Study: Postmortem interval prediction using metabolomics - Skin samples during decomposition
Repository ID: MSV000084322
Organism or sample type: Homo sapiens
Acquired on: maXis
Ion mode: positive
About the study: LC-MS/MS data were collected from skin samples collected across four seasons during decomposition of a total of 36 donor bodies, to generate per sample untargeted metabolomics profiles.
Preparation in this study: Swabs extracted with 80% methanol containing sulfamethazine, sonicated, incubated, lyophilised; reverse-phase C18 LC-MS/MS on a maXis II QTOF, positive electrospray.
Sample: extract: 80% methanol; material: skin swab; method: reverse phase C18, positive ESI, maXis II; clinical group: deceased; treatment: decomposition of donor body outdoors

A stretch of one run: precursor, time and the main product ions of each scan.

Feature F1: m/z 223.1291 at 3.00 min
105.013	0.061
109.058	0.092
149.097	0.097
161.030	0.074
161.057	0.097
166.099	0.053
189.091	0.059
189.130	0.092
205.041	0.057
207.105	0.053
223.129	1.000

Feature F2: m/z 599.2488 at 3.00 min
138.057	0.063
167.075	0.154
189.084	0.069
227.061	0.068
230.091	0.072
233.087	0.055
251.087	0.050
261.076	0.055
267.146	0.071
267.173	0.091
269.096	0.060
269.159	0.071
279.000	0.057
279.145	0.060
281.130	0.093
283.149	0.166
285.126	1.000
286.130	0.096
287.183	0.060
316.068	0.072
337.050	0.132
337.101	0.910
338.097	0.193
339.039	0.059
345.135	0.121
353.162	0.136
357.037	0.055
365.128	0.108
383.211	0.054
391.139	0.144
403.101	0.066
427.067	0.060
451.142	0.051
573.228	0.087
579.204	0.051
597.193	0.057

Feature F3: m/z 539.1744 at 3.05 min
101.011	0.551
121.066	0.417
131.062	0.410
151.030	0.543
169.000	0.599
170.039	0.528
181.017	0.575
187.073	0.425
210.048	0.465
220.095	0.583
223.121	0.969
225.076	0.559
233.100	0.567
241.050	0.551
255.119	0.441
267.141	0.402
291.010	0.457
295.128	0.567
323.078	0.449
329.087	0.543
332.112	0.528
335.146	0.425
337.095	0.693
338.125	0.709
351.143	0.512
351.207	0.433
355.199	0.512
359.093	0.417
365.130	1.000
366.150	0.740
368.848	0.433
421.128	0.410
453.123	0.480
477.160	0.536
536.233	0.512
537.167	0.575

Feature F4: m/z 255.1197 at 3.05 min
99.043	0.033
105.022	0.148
111.067	0.134
113.026	0.139
140.065	0.141
149.055	0.108
158.167	0.108
163.038	0.101
163.077	0.259
174.017	0.087
179.064	0.162
202.111	0.115
205.045	0.122
209.081	0.106
219.039	0.122
219.116	0.108
219.138	0.092
219.212	0.089
237.122	0.096
237.183	0.106
237.762	0.026
255.119	1.000

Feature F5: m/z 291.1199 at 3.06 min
105.027	0.068
109.064	0.048
123.115	0.069
139.003	0.065
147.084	0.046
159.080	0.061
173.035	0.093
195.989	0.045
202.144	0.043
215.840	0.021
220.129	0.045
233.092	0.038
255.172	0.045
268.002	0.045
268.112	0.035
269.041	0.055
289.101	0.044
291.119	1.000

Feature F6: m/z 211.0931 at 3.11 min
105.034	0.052
109.099	0.012
114.995	0.006
149.061	0.102
150.062	0.010
165.095	0.005
175.147	0.013
183.099	0.006
193.164	0.006
193.194	0.006
209.152	0.006
211.092	1.000

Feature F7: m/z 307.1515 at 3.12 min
85.015	0.032
99.047	0.029
105.031	0.031
166.101	0.026
181.055	0.021
183.099	0.027
187.126	0.024
192.090	0.018
203.072	0.025
215.036	0.020
219.017	0.018
221.080	0.029
227.055	0.016
247.109	0.013
253.092	0.020
255.152	0.029
263.062	0.030
263.093	0.024
265.168	0.023
271.184	0.021
274.109	0.016
284.100	0.009
287.138	0.028
288.207	0.009
289.136	0.025
291.136	0.019
296.962	0.019
298.066	0.026
303.078	0.021
305.132	0.041
305.241	0.020
307.151	1.000

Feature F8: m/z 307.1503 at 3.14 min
93.018	0.024
103.020	0.035
105.033	0.028
107.051	0.053
107.074	0.041
109.105	0.044
159.076	0.039
163.073	0.029
169.014	0.030
169.082	0.036
172.085	0.032
177.088	0.029
178.998	0.033
189.121	0.030
192.153	0.039
193.076	0.031
202.055	0.033
207.022	0.037
214.986	0.023
215.022	0.030
229.037	0.025
251.199	0.030
259.135	0.042
261.116	0.032
262.133	0.032
263.076	0.029
268.061	0.037
276.985	0.025
289.128	0.023
289.150	0.052
290.143	0.044
290.207	0.025
305.069	0.037
305.132	0.070
305.240	0.041
307.153	1.000

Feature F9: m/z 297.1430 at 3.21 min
95.087	0.233
127.057	0.130
149.057	0.253
161.079	0.145
169.123	0.123
169.150	0.143
187.139	0.123
189.114	0.123
190.073	0.171
193.118	0.119
194.081	0.201
196.140	0.136
199.078	0.281
206.069	0.164
207.079	0.248
211.075	0.266
211.111	0.130
212.057	0.145
223.073	0.209
223.118	0.227
227.082	0.143
237.094	0.892
239.103	0.235
239.220	0.121
251.118	0.145
261.126	0.352
273.069	0.134
273.095	0.138
278.219	0.181
279.139	1.000
279.205	0.168
280.144	0.464
281.138	0.173
281.172	0.134
295.152	0.134
297.142	0.862

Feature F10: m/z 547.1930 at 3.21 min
165.084	0.021
181.051	0.030
233.043	0.023
233.077	0.120
234.079	0.025
234.121	0.030
255.027	0.023
297.183	0.022
307.156	0.023
335.162	0.026
337.101	1.000
338.105	0.277
344.090	0.020

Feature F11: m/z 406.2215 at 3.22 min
103.038	0.468
133.089	0.540
139.076	0.333
156.080	0.357
164.075	0.571
167.017	0.508
167.071	0.373
169.038	0.326
187.030	0.460
191.067	0.326
194.109	0.389
195.067	0.373
199.089	0.452
225.147	0.452
233.071	1.000
234.080	0.429
235.087	0.326
251.099	0.421
253.114	0.405
283.182	0.341
289.093	0.381
290.147	0.516
291.200	0.326
313.098	0.381
319.190	0.508
321.224	0.476
327.199	0.397
337.186	0.397
339.106	0.389
341.236	0.333
346.208	0.349
373.209	0.349
374.087	0.318
389.151	0.381
389.191	0.476
406.224	0.326

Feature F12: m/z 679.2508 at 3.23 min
335.191	0.031
337.103	0.527
337.186	0.024
338.108	0.074
363.170	0.031
365.136	1.000
366.143	0.269
367.126	0.043
367.221	0.020

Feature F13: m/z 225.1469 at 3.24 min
99.040	0.112
105.036	0.101
125.094	0.103
137.084	0.105
154.106	0.105
156.083	0.073
166.102	0.079
171.141	0.103
173.121	0.094
181.086	0.044
207.081	0.080
207.128	0.217
209.098	0.084
209.150	0.084
210.056	0.075
225.144	1.000

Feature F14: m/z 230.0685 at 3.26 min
77.036	0.042
100.987	0.034
104.994	0.042
105.032	1.000
106.037	0.306
116.991	0.050
148.083	0.035
149.057	0.322
150.062	0.405
151.073	0.043
160.986	0.196
163.030	0.077
169.107	0.031
175.133	0.042
179.002	0.276
181.040	0.121
182.043	0.058
196.912	0.056
197.011	0.361
207.048	0.153
208.062	0.052
211.065	0.045
211.090	0.130
212.098	0.456
213.063	0.058
213.104	0.075
213.143	0.034
214.990	0.103
215.024	0.632
216.026	0.057
217.032	0.045
225.064	0.150
230.065	0.728

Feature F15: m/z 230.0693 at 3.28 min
100.992	0.072
105.033	1.000
106.008	0.033
106.035	0.085
145.016	0.055
148.157	0.037
149.032	0.045
149.060	0.282
150.029	0.040
150.064	0.259
151.035	0.037
160.958	0.047
160.984	0.194
163.010	0.056
179.004	0.160
180.006	0.036
181.038	0.120
184.010	0.035
195.051	0.074
196.987	0.107
197.011	0.431
202.010	0.046
207.053	0.159
211.095	0.039
211.137	0.037
212.039	0.051
212.100	0.281
213.104	0.072
214.976	0.029
215.022	0.525
216.026	0.052
225.066	0.128
226.050	0.026
226.069	0.034
230.066	0.685

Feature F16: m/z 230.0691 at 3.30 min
105.031	0.350
106.024	0.077
149.054	0.205
150.021	0.242
150.064	1.000
160.981	0.175
189.119	0.111
193.136	0.202
197.016	0.115
207.037	0.178
207.221	0.077
211.122	0.219
212.075	0.421
214.081	0.172
215.022	0.310
217.027	0.135
221.076	0.141

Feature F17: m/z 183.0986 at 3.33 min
93.071	0.057
113.965	0.116
123.082	0.071
137.066	0.064
155.005	0.060
159.967	0.135
161.065	0.060
165.082	0.135
177.976	0.062
183.096	1.000

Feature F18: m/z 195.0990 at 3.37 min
123.073	0.171
195.097	1.000

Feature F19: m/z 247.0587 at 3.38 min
124.071	0.385
125.096	0.422
136.079	0.241
139.032	0.364
149.055	0.219
162.095	0.273
163.116	0.401
173.080	0.257
184.171	0.219
188.067	0.300
189.112	0.257
205.077	0.305
215.016	0.792
229.112	0.246
231.077	0.235
247.058	1.000

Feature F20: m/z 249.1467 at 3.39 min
149.089	0.049
215.126	0.043
218.127	0.033
232.113	0.040
249.144	1.000

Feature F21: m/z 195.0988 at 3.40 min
106.039	0.155
132.984	0.133
191.031	0.101
191.060	0.094
195.101	1.000

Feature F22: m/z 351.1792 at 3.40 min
99.040	0.100
164.124	0.192
168.038	0.129
173.051	0.258
174.141	0.151
177.156	0.114
187.076	0.156
191.055	0.119
191.094	0.146
202.987	0.100
209.079	0.170
211.073	0.112
216.213	0.102
217.080	0.146
221.021	0.117
233.064	0.166
233.116	0.214
235.027	0.119
235.092	1.000
236.089	0.117
247.055	0.146
248.070	0.105
251.123	0.095
291.115	0.280
294.130	0.122
297.048	0.109
307.127	0.289
315.189	0.275
319.965	0.158
330.155	0.100
331.170	0.124
344.056	0.146
349.082	0.190
349.113	0.134
349.168	0.582
349.421	0.127

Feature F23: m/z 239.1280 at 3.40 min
93.078	0.237
95.091	0.285
99.038	0.281
99.080	0.175
105.034	0.728
107.064	0.268
109.059	0.509
115.075	0.228
117.073	0.193
117.093	0.184
123.081	0.237
133.088	0.211
162.937	0.224
163.071	1.000
164.074	0.189
165.083	0.263
167.077	0.162
169.066	0.268
175.110	0.254
178.994	0.228
179.106	0.285
181.083	0.254
193.156	0.211
205.071	0.158
215.058	0.219
221.164	0.149
223.118	0.184
223.139	0.211
223.177	0.197
239.124	0.921

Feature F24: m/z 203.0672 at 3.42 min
105.035	0.047
107.086	0.091
117.048	0.118
117.089	0.082
133.115	0.111
143.107	0.095
149.137	0.075
179.002	0.149
184.072	0.160
185.115	0.109
187.106	0.058
191.051	0.078
193.157	0.102
203.068	1.000

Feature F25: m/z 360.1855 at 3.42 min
105.028	0.148
106.041	0.075
163.075	1.000
164.020	0.060
164.075	0.197
175.071	0.033
177.073	0.080
178.064	0.081
201.083	0.047
218.991	0.021
221.107	0.048
223.150	0.054
235.071	0.060
269.159	0.075
271.132	0.038
271.161	0.052
279.111	0.058
283.056	0.029
285.016	0.034
289.174	0.049
294.981	0.041
308.202	0.045
312.975	0.040
317.177	0.040
327.214	0.029
329.165	0.061
331.127	0.049
335.209	0.046
341.179	0.047
343.741	0.073
358.130	0.042

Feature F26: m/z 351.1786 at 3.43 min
89.065	0.295
105.037	0.424
154.091	0.309
155.819	0.230
167.036	0.230
172.077	0.244
173.107	0.235
183.037	0.258
209.070	0.502
210.021	0.198
219.079	0.207
224.999	0.244
227.180	0.194
229.136	0.240
235.048	0.249
235.082	1.000
237.071	0.410
253.162	0.235
257.077	0.240
291.131	0.226
292.122	0.337
293.133	0.512
308.118	0.235
311.089	0.304
317.138	0.355
323.159	0.217
325.145	0.198
333.205	0.526
334.181	0.341
334.234	0.249
335.188	0.263
349.102	0.244
349.139	0.415
349.168	0.973
349.190	0.991
349.250	0.263

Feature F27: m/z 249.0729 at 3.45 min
107.081	0.088
129.049	0.306
189.128	0.044
197.005	0.088
207.168	0.121
209.078	0.143
223.123	0.084
233.109	0.086
247.108	0.026
249.075	1.000

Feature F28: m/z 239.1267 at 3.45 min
97.103	0.198
99.085	0.138
105.026	0.172
109.099	0.264
163.075	1.000
164.067	0.167
169.017	0.221
189.045	0.124
197.007	0.078
215.029	0.152
222.149	0.172
237.117	0.098

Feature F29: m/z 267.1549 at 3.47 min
149.130	0.118
165.131	0.133
171.212	0.044
173.015	0.081
174.106	0.130
174.985	0.108
176.116	0.064
179.083	0.101
193.074	0.158
197.010	0.099
215.011	0.160
219.134	0.116
221.147	0.099
223.093	0.084
231.107	0.094
233.150	0.138
247.251	0.123
248.136	0.140
249.149	0.123
265.261	0.086
267.158	1.000

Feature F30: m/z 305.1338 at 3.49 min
99.046	0.057
109.064	0.067
129.106	0.049
145.049	0.056
145.084	0.041
149.060	0.038
165.045	0.047
167.132	0.062
181.085	0.039
187.059	0.030
197.011	0.082
210.162	0.049
221.061	0.040
223.994	0.058
229.021	0.021
240.081	0.037
251.152	0.056
252.159	0.036
253.016	0.051
259.089	0.056
269.185	0.059
274.086	0.037
275.061	0.041
283.032	0.025
285.209	0.047
288.167	0.052
293.095	0.038
305.133	1.000

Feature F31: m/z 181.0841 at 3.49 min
105.008	0.113
105.037	0.983
123.046	0.929
137.132	0.201
155.113	0.147
159.962	0.164
163.060	0.107
165.100	0.249
181.084	1.000

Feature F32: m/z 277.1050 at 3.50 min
105.031	0.615
106.031	1.000
133.101	0.846
161.042	0.846
183.133	0.808
189.078	0.628
191.087	0.141
194.079	0.654
202.023	0.705
215.013	0.731
221.104	0.487
223.125	0.718
233.074	0.602
237.063	0.513
237.087	0.551
240.181	0.615
241.199	0.410
243.150	0.654
259.079	0.141
259.813	0.295
275.091	0.692
275.138	0.833
275.190	0.449

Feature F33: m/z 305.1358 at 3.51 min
95.076	0.127
101.006	0.101
107.086	0.137
123.071	0.041
145.082	0.093
160.989	0.116
189.112	0.111
205.035	0.129
231.079	0.080
237.141	0.093
238.115	0.124
243.113	0.034
244.072	0.127
246.075	0.202
249.092	0.114
249.171	0.178
251.098	0.119
251.201	0.090
253.069	0.047
263.018	0.127
265.107	0.261
269.129	0.106
269.210	0.158
271.249	0.119
274.141	0.160
277.115	0.145
282.040	0.183
283.054	0.165
288.163	0.096
295.112	0.114
300.912	0.090
301.057	0.124
303.108	0.173
305.140	1.000

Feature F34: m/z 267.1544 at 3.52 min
99.044	0.061
161.074	0.040
163.103	0.052
169.081	0.061
173.033	0.068
180.002	0.036
197.007	0.014
206.131	0.045
207.094	0.054
209.116	0.011
223.055	0.035
227.033	0.042
231.133	0.034
245.046	0.023
248.124	0.049
249.087	0.041
249.114	0.057
249.142	0.036
251.193	0.065
265.097	0.043
265.142	0.066
267.156	1.000

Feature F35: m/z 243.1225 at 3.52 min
109.015	0.474
123.065	0.391
133.100	0.361
143.990	0.293
149.136	0.226
151.117	0.429
155.092	0.414
165.124	0.436
169.124	0.338
179.114	0.143
183.147	0.308
184.049	0.083
189.080	0.263
191.058	0.135
197.096	0.323
198.125	0.346
201.180	0.406
203.033	0.617
207.087	0.880
207.140	0.602
209.123	0.504
210.076	0.354
214.995	0.293
219.057	0.263
225.039	0.278
225.118	1.000
226.146	0.451
226.179	0.188
233.040	0.459
237.059	0.301

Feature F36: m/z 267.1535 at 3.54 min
97.062	0.110
125.077	0.118
153.055	0.098
154.096	0.094
161.135	0.098
169.050	0.132
174.089	0.126
174.104	0.096
183.103	0.208
185.118	0.134
193.079	0.124
195.103	0.088
209.111	0.024
221.163	0.063
222.096	0.079
225.047	0.104
243.096	0.043
245.117	0.153
247.058	0.053
249.147	0.202
250.080	0.061
250.102	0.083
251.125	0.173
261.104	0.081
267.154	1.000

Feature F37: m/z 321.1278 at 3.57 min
77.954	0.057
105.031	0.051
137.065	0.040
145.081	0.045
173.090	0.050
179.106	0.044
191.111	0.038
193.156	0.076
199.097	0.088
207.137	0.035
241.063	0.032
246.064	0.036
258.159	0.044
263.161	0.053
275.079	0.057
277.102	0.026
279.141	0.055
284.150	0.044
290.122	0.032
293.089	0.055
305.078	0.043
311.130	0.049
318.676	0.044
319.079	0.040
319.116	0.061
319.153	0.087
319.342	0.015
321.131	1.000

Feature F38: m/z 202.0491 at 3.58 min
80.952	0.329
86.059	0.181
103.911	0.052
125.099	0.152
137.129	0.252
157.125	0.214
181.048	0.252
183.132	0.262
185.085	0.190
202.049	1.000

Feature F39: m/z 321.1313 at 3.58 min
131.042	0.067
145.089	0.123
171.090	0.063
177.079	0.093
195.018	0.035
197.001	0.058
203.099	0.077
204.117	0.095
215.087	0.096
221.079	0.081
225.877	0.033
227.018	0.060
227.145	0.061
241.154	0.063
250.126	0.119
261.010	0.065
263.046	0.102
273.140	0.065
273.185	0.054
277.063	0.046
283.193	0.054
287.113	0.028
319.066	0.058
319.126	0.212
321.133	1.000

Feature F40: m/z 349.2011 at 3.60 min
123.042	0.050
125.051	0.052
125.082	0.040
134.090	0.052
150.051	0.057
150.067	0.051
158.120	0.038
163.105	0.056
175.039	0.045
179.108	0.035
209.105	0.041
212.076	0.039
214.153	0.066
215.029	0.042
234.080	0.033
235.100	0.033
241.034	0.040
249.097	0.041
251.151	0.041
260.088	0.035
262.084	0.036
263.170	0.034
265.137	0.036
277.137	0.036
291.141	0.044
293.206	0.036
301.160	0.033
311.118	0.037
313.213	0.041
314.149	0.038
320.958	0.033
344.082	0.034
347.111	0.084
347.157	0.158
347.182	0.097
349.197	1.000
